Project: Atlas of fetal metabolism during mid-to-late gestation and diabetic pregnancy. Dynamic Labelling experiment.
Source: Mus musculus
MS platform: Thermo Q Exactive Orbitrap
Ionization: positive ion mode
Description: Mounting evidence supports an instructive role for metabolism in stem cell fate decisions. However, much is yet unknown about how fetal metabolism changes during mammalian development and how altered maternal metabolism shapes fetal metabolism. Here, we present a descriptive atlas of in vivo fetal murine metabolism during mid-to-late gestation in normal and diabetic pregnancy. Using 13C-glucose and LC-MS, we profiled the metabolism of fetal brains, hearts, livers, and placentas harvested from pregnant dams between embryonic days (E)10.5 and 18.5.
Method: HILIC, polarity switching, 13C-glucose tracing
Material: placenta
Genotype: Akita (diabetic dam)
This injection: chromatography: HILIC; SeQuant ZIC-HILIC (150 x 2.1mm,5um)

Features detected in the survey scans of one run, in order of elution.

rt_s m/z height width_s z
730 509.1931 1.0e4 24 -
730 318.9374 5.4e3 145 -
730 163.1074 4.0e3 17 -
730 157.1219 3.5e3 148 -
730 460.8210 3.4e3 63 -
730 121.0283 2.8e3 47 -
733 144.1015 9.0e4 23 1
733 347.1410 3.4e4 20 1
733 278.9020 1.0e4 138 -
733 266.9135 9.6e3 172 -
733 369.1229 9.4e3 23 -
733 218.9356 8.0e3 124 -
733 300.8836 6.7e3 127 -
733 391.1043 5.5e3 20 -
733 161.1201 5.1e3 14 -
733 218.9481 4.0e3 114 -
733 375.9009 3.6e3 80 -
733 305.8979 3.5e3 107 -
733 110.1046 3.0e3 30 -
733 198.1232 2.6e3 47 -
733 194.1364 2.5e3 23 -
736 372.2146 1.4e4 20 -
736 131.0894 1.3e4 20 -
736 382.8751 1.3e4 138 -
736 352.9198 1.0e4 90 -
736 112.1087 9.7e3 20 -
736 252.0242 8.1e3 134 -
736 422.8660 6.0e3 131 -
736 319.1599 4.3e3 17 -
736 378.8728 4.1e3 107 -
736 371.0222 3.2e3 27 -
736 327.0765 3.1e3 57 -
736 356.8542 3.0e3 47 -
736 139.0862 3.0e3 24 -
736 357.9877 2.9e3 54 -
736 334.9092 2.6e3 37 -
736 123.9642 2.4e3 33 -
736 515.9853 2.3e3 23 -
740 98.0966 2.0e4 27 -
740 183.1098 1.7e4 20 -
